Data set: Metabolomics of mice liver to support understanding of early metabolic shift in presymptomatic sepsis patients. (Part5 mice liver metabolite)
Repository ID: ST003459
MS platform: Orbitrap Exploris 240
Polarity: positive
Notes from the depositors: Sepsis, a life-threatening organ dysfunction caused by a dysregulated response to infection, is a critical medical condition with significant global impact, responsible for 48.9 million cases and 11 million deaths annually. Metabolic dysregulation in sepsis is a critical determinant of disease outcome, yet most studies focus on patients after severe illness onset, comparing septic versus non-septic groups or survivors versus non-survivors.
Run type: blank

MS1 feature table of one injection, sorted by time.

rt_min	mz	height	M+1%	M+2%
5.09	187.096	2.2e4	-	-
5.11	179.000	2.8e4	-	-
5.12	149.074	2.3e4	-	-
5.14	114.066	9.6e4	-	-
5.14	160.990	3.1e4	-	-
5.15	212.149	2.1e4	-	-
5.16	217.105	3.2e4	-	-
5.16	297.061	2.4e4	-	-
5.16	166.050	1.8e4	-	-
5.17	187.155	4.6e4	-	-
5.17	129.055	2.7e4	-	-
5.17	149.985	2.1e4	-	-
5.18	236.128	2.9e5	15	-
5.20	481.817	2.3e4	-	-
5.20	417.840	2.3e4	-	-
5.20	566.719	1.9e4	-	-
5.21	431.778	2.9e4	-	-
5.21	279.159	1.9e4	-	-
5.21	186.149	1.9e4	-	-
5.22	89.060	3.9e5	5	-
5.22	254.160	2.6e4	-	-
5.23	168.123	7.6e4	-	-
5.24	173.078	9.4e4	-	-
5.26	264.160	4.5e4	-	-
5.26	139.075	1.9e4	-	-
5.27	165.031	2.7e5	6	-
5.27	206.102	2.0e4	-	-
5.28	152.057	9.4e4	-	-
5.28	115.037	5.5e4	-	-
5.28	237.221	2.6e4	-	-
5.28	127.015	2.5e4	-	-
5.29	224.122	1.1e5	-	-
5.29	131.070	1.1e5	-	-
5.29	240.144	1.0e5	-	-
5.29	149.081	8.1e4	-	-
5.29	261.073	3.8e4	-	-
5.29	243.123	2.3e4	-	-
5.31	296.899	2.8e4	-	-
5.31	365.106	1.9e4	-	-
5.31	203.053	1.8e4	-	-
5.31	97.101	1.8e4	-	-
5.32	114.066	8.8e4	-	-
5.32	184.060	3.5e4	-	-
5.32	236.072	3.2e4	-	-
5.32	382.837	2.0e4	-	-
5.33	122.096	1.1e5	-	-
5.33	376.820	2.1e4	-	-
5.33	138.055	1.9e4	-	-
5.34	262.103	2.1e4	-	-
5.35	90.977	2.3e4	-	-
5.37	173.029	3.6e4	-	-
5.38	250.144	2.9e5	15	-
5.38	70.048	2.5e4	-	-
5.39	186.076	3.5e4	-	-
5.39	378.813	2.9e4	-	-
5.39	499.828	2.3e4	-	-
5.40	276.108	1.6e5	13	-
5.40	132.138	4.8e4	-	-
5.40	150.112	2.5e4	-	-
5.40	386.780	1.9e4	-	-
5.40	163.096	1.8e4	-	-
5.41	268.104	3.6e5	9	-
5.41	122.974	3.2e4	-	-
5.41	170.129	2.2e4	-	-
5.43	517.778	3.8e4	-	-
5.43	106.086	2.8e4	-	-
5.43	109.101	2.5e4	-	-
5.43	185.092	2.4e4	-	-
5.43	136.076	2.1e4	-	-
5.43	168.920	2.1e4	-	-
5.43	332.860	1.9e4	-	-
5.44	138.128	4.1e4	-	-
5.44	146.974	2.0e4	-	-
5.44	93.055	2.0e4	-	-
5.45	85.065	3.3e4	-	-
5.45	326.217	3.1e4	-	-
5.45	151.969	1.9e4	-	-
5.46	282.170	3.9e4	-	-
5.46	141.091	2.4e4	-	-
5.46	134.997	2.2e4	-	-
5.46	172.133	1.9e4	-	-
5.46	96.159	1.9e4	-	-
5.47	460.780	3.1e4	-	-
5.49	252.109	3.3e5	11	-
5.49	239.149	2.3e5	-	-
5.49	256.175	1.7e5	-	-
5.49	136.062	1.1e5	-	-
5.49	158.081	2.1e4	-	-
5.50	119.959	1.5e5	-	-
5.50	100.932	2.7e4	-	-
5.51	391.997	1.3e5	-	-
5.51	272.066	6.4e4	-	-
5.51	537.130	5.1e4	-	-
5.51	264.033	4.8e4	-	-
5.51	145.967	4.0e4	-	-
5.51	122.009	3.7e4	-	-
5.51	273.063	3.1e4	-	-
5.51	161.096	2.9e4	-	-
5.51	220.133	2.4e4	-	-
5.52	137.087	4.4e5	16	-
5.52	746.435	4.3e5	46	-
5.52	126.118	4.2e5	-	-
5.52	347.266	3.8e5	-	-
5.52	175.134	2.3e5	-	-
5.52	595.288	1.8e5	-	-
5.52	109.092	1.7e5	-	-
5.52	423.167	1.7e5	-	-
5.52	446.182	1.5e5	-	-
5.52	136.081	1.4e5	-	-
5.52	291.064	1.4e5	-	-
5.52	113.087	1.2e5	-	-
5.52	195.112	1.2e5	-	-
5.52	130.138	1.1e5	-	-
5.52	340.220	1.0e5	-	-
5.52	258.089	1.0e5	-	-
5.52	273.055	8.9e4	-	-
5.52	315.064	8.4e4	-	-
5.52	110.098	8.0e4	-	-
5.52	155.097	7.7e4	-	-
5.52	129.128	7.6e4	-	-
5.52	437.162	7.6e4	-	-
5.52	406.012	7.1e4	-	-
5.52	108.086	6.7e4	-	-
5.52	569.097	6.5e4	-	-
5.52	441.973	6.5e4	-	-
5.52	305.079	6.3e4	-	-
5.52	391.013	5.7e4	-	-
5.52	212.092	5.7e4	-	-
5.52	551.146	4.9e4	-	-
5.52	124.039	3.6e4	-	-
5.52	190.988	3.5e4	-	-
5.52	269.211	2.9e4	-	-
5.52	217.100	2.7e4	-	-
5.52	170.081	2.6e4	-	-
5.53	172.124	1.1e5	-	-
5.53	296.043	8.9e4	-	-
5.53	468.164	5.4e4	-	-
5.53	218.101	5.1e4	-	-
5.53	519.916	5.0e4	-	-
5.53	175.036	4.7e4	-	-
5.53	149.972	4.2e4	-	-
5.53	192.972	3.4e4	-	-
5.53	647.040	3.2e4	-	-
5.53	158.962	2.3e4	-	-
5.54	265.080	1.2e5	-	-
5.54	131.950	3.1e4	-	-
5.56	208.133	2.7e5	15	-
5.56	209.102	2.4e5	10	-
5.56	231.084	7.7e4	-	-
5.56	163.096	7.0e4	-	-
5.56	191.091	4.1e4	-	-
5.56	178.123	3.4e4	-	-
5.56	103.039	1.9e4	-	-
5.58	247.115	7.3e4	-	-
5.58	109.076	2.1e4	-	-
5.59	224.123	5.3e4	-	-
5.59	139.050	2.7e4	-	-
5.61	222.149	2.3e5	14	-
5.61	241.154	5.5e4	-	-
5.61	223.144	2.2e4	-	-
5.61	171.169	1.9e4	-	-
5.61	138.055	1.8e4	-	-
5.62	264.159	1.3e5	-	-
5.62	114.066	9.6e4	-	-
5.62	462.825	2.3e4	-	-
5.64	136.112	7.3e4	-	-
5.64	83.049	2.8e4	-	-
5.65	128.143	5.3e4	-	-
5.65	484.828	5.0e4	-	-
5.65	381.800	3.8e4	-	-
5.65	467.801	3.1e4	-	-
5.65	330.170	2.7e4	-	-
5.65	266.873	2.1e4	-	-
5.66	302.196	1.2e5	-	-
5.66	265.889	3.8e4	-	-
5.67	177.112	2.1e5	-	-
5.67	217.105	1.9e5	-	-
5.67	212.149	4.6e4	-	-
5.67	127.075	3.8e4	-	-
5.67	164.128	1.8e4	-	-
5.70	431.819	3.9e4	-	-
5.70	85.101	2.3e4	-	-
5.71	318.191	8.8e4	-	-
5.72	122.974	3.5e4	-	-
5.72	233.102	3.1e4	-	-
5.72	268.139	2.2e4	-	-
5.73	181.987	4.7e4	-	-
5.74	363.790	4.5e4	34	-
5.74	495.741	2.3e4	-	-
5.74	370.243	1.8e4	-	-
5.76	300.202	2.9e5	-	-
5.76	283.175	1.6e5	-	-
5.76	464.723	5.3e4	-	-
5.76	179.091	4.1e4	-	-
5.76	318.792	4.0e4	-	-
5.76	81.954	2.4e4	-	-
5.76	499.828	2.3e4	-	-
5.77	220.133	5.0e4	-	-
5.77	73.028	4.0e4	-	-
5.77	224.113	1.9e4	-	-
5.78	664.786	2.8e4	80	-
5.78	336.803	2.6e4	-	-
5.79	269.159	4.4e5	12	-
5.79	286.186	4.4e4	-	-
5.79	291.142	3.4e4	-	-
5.79	261.894	2.2e4	-	-
5.80	173.165	3.0e4	-	-
5.80	162.112	2.0e4	-	-
5.82	175.096	4.0e4	-	-
5.82	184.097	2.2e4	-	-
5.83	262.877	2.8e4	-	-
5.83	202.107	2.4e4	-	-
5.83	330.170	2.0e4	-	-
5.84	206.139	1.8e5	-	-
5.84	228.121	2.8e4	-	-
5.84	257.211	2.1e4	-	-
5.85	165.112	7.0e4	-	-
5.85	470.812	3.3e4	-	-
5.85	181.072	3.0e4	-	-
5.85	336.931	2.2e4	-	-
5.86	472.781	1.9e4	-	-
5.88	252.109	1.6e5	-	-
5.88	485.811	4.5e4	-	-
5.88	517.778	4.0e4	-	-
5.88	400.800	2.1e4	-	-
5.88	243.123	1.9e4	-	-
5.88	521.773	1.9e4	-	-
5.89	312.181	4.1e4	-	-
5.89	422.804	3.2e4	-	-
5.89	264.159	2.6e4	-	-
5.89	96.982	2.5e4	-	-
5.89	283.900	2.0e4	-	-
5.89	454.767	2.0e4	-	-
5.89	158.081	1.9e4	-	-
5.90	97.040	3.1e4	-	-
5.90	209.128	2.0e4	-	-
5.90	154.086	1.9e4	-	-
5.91	269.160	3.7e5	-	-
5.91	270.155	1.6e5	-	-
5.91	235.118	4.7e4	-	-
5.91	207.123	4.5e4	-	-
5.92	258.170	2.1e5	-	-
5.92	182.009	2.5e4	-	-
5.92	149.023	2.5e4	-	-
5.94	159.102	3.2e5	-	-
5.94	71.049	7.0e4	-	-
5.94	194.139	4.1e4	-	-
5.94	160.097	2.2e4	-	-
5.94	146.974	2.0e4	-	-
5.95	95.060	6.0e4	-	-
5.95	126.055	3.6e4	-	-
5.95	141.066	2.0e4	-	-
5.96	344.228	3.3e5	-	-
5.96	327.201	6.6e4	-	-
5.96	253.216	2.0e4	-	-
5.97	199.108	5.0e4	-	-
5.97	125.071	2.2e4	-	-
5.97	93.070	2.0e4	-	-
5.98	183.149	1.5e5	-	-
5.98	165.112	1.2e5	-	-
5.98	171.169	1.9e4	-	-
6.00	133.086	3.5e5	-	-
6.00	177.112	1.1e5	-	-
6.00	261.131	9.9e4	-	-
6.00	197.128	2.3e4	-	-
6.01	186.112	7.0e4	-	-
6.01	168.102	4.7e4	-	-
6.01	177.993	2.3e4	-	-
6.01	472.781	1.9e4	-	-
6.02	195.113	4.2e4	-	-
6.02	188.164	3.0e4	-	-
6.02	266.175	2.5e4	-	-
6.03	269.197	6.7e4	-	-
6.03	170.081	2.3e4	-	-
6.03	252.123	1.9e4	-	-
6.04	313.186	3.5e5	17	-
6.04	330.212	1.5e5	13	-
6.04	208.133	1.5e5	-	-
6.04	164.093	3.6e4	-	-
6.04	335.168	2.6e4	-	-
6.04	165.091	2.1e4	-	-
6.07	347.145	1.2e5	-	-
6.07	168.138	6.0e4	-	-
6.07	151.985	2.3e4	-	-
6.07	158.081	1.8e4	-	-
6.09	328.160	1.1e5	-	-
6.10	135.102	2.7e5	8	-
6.10	388.254	2.6e5	17	-
6.10	240.144	3.0e4	-	-
6.12	222.149	3.5e5	18	-
6.12	158.118	2.8e5	9	-
6.12	157.083	2.0e5	-	-
6.12	117.091	2.0e5	-	-
6.12	203.139	1.8e5	-	-
6.12	95.085	1.6e5	-	-
6.12	177.112	1.5e5	-	-
6.12	241.095	8.9e4	-	-
6.12	152.128	6.0e4	-	-
6.12	286.186	3.0e4	-	-
6.12	372.257	2.5e4	-	-
6.12	677.335	2.0e4	-	-
6.13	113.096	3.4e5	-	-
6.13	115.075	1.5e5	-	-
6.13	125.107	5.5e4	-	-
6.13	219.123	5.1e4	-	-
6.13	141.031	3.0e4	-	-
6.13	577.708	2.3e4	-	-
6.14	314.181	4.6e5	-	-
6.14	297.154	3.6e5	-	-
6.14	233.102	4.8e4	-	-
6.14	215.032	4.3e4	-	-
6.14	227.089	3.8e4	-	-
6.14	273.094	3.3e4	-	-
6.14	149.985	2.6e4	-	-
6.14	163.123	2.3e4	-	-
6.14	103.039	2.3e4	-	-
6.14	495.741	2.2e4	-	-
6.14	182.118	1.9e4	-	-
6.15	282.170	2.3e5	-	-
6.15	161.117	4.4e4	-	-
6.15	185.081	3.9e4	-	-
6.15	139.123	2.7e4	-	-
6.15	143.082	2.3e4	-	-
6.16	179.128	1.4e5	-	-
6.16	184.144	1.0e5	-	-
6.16	201.110	4.2e4	-	-
6.16	259.115	3.1e4	-	-
6.16	271.227	2.4e4	-	-
6.16	168.123	2.1e4	-	-
6.17	129.055	3.7e4	-	-
6.17	119.070	2.4e4	-	-
6.17	243.064	2.2e4	-	-
6.19	209.138	3.8e5	10	-
6.19	177.076	9.6e4	-	-
6.19	297.242	2.1e4	-	-
6.19	130.032	2.0e4	-	-
6.20	171.115	1.2e5	-	-
6.20	160.133	5.2e4	-	-
6.20	172.141	2.1e4	-	-
6.20	160.097	2.0e4	-	-
6.21	201.123	3.5e4	-	-
6.21	162.128	3.3e4	-	-
6.21	143.064	2.8e4	-	-
6.21	370.295	2.6e4	-	-
6.21	132.066	2.4e4	-	-
6.21	123.117	2.2e4	-	-
6.21	114.063	2.1e4	-	-
6.21	127.087	2.1e4	-	-
6.22	374.239	2.6e5	20	-
6.22	357.212	1.6e5	-	-
6.22	432.280	1.6e5	-	-
6.22	173.081	4.0e4	-	-
6.22	67.054	3.5e4	-	-
6.22	138.128	2.2e4	-	-
6.22	241.105	2.1e4	-	-
6.23	130.123	2.1e4	-	-
6.23	204.089	1.9e4	-	-
6.24	264.160	3.7e4	-	-
6.24	211.131	1.9e4	-	-
6.26	372.187	2.9e5	-	-
6.26	187.144	1.5e5	-	-
6.26	170.117	1.1e5	-	-
6.26	233.102	3.5e4	-	-
6.26	184.097	2.3e4	-	-
6.26	125.071	2.1e4	-	-
6.28	209.138	2.9e5	-	-
6.28	129.091	2.9e4	-	-
6.28	174.112	2.4e4	-	-
6.29	122.096	1.4e5	-	-
6.29	248.149	5.4e4	-	-
6.29	481.818	2.2e4	-	-
6.30	330.212	2.1e5	-	-
6.30	341.181	1.2e5	-	-
6.30	231.170	7.3e4	-	-
6.30	263.149	5.8e4	-	-
6.30	159.113	4.4e4	-	-
6.30	183.050	3.5e4	-	-
6.30	197.066	3.2e4	-	-
6.30	322.879	2.2e4	-	-
6.30	226.134	2.1e4	-	-
6.31	227.175	3.4e5	13	-
6.31	169.086	2.7e5	-	-
6.31	476.307	9.1e4	-	-
6.31	127.075	4.6e4	-	-
6.31	94.065	2.7e4	-	-
6.31	146.974	2.3e4	-	-
6.31	232.170	2.2e4	-	-
6.31	214.144	2.2e4	-	-
6.31	97.101	1.8e4	-	-
6.33	199.144	1.3e5	-	-
6.33	187.096	1.2e5	-	-
6.33	284.170	1.0e5	-	-
6.33	204.123	1.0e5	-	-
6.33	266.147	1.0e5	-	-
6.33	152.020	9.7e4	-	-
6.33	267.144	8.9e4	-	-
6.33	154.123	6.3e4	-	-
6.33	236.165	3.2e4	-	-
6.33	281.248	1.9e4	-	-
6.34	183.102	3.7e5	12	-
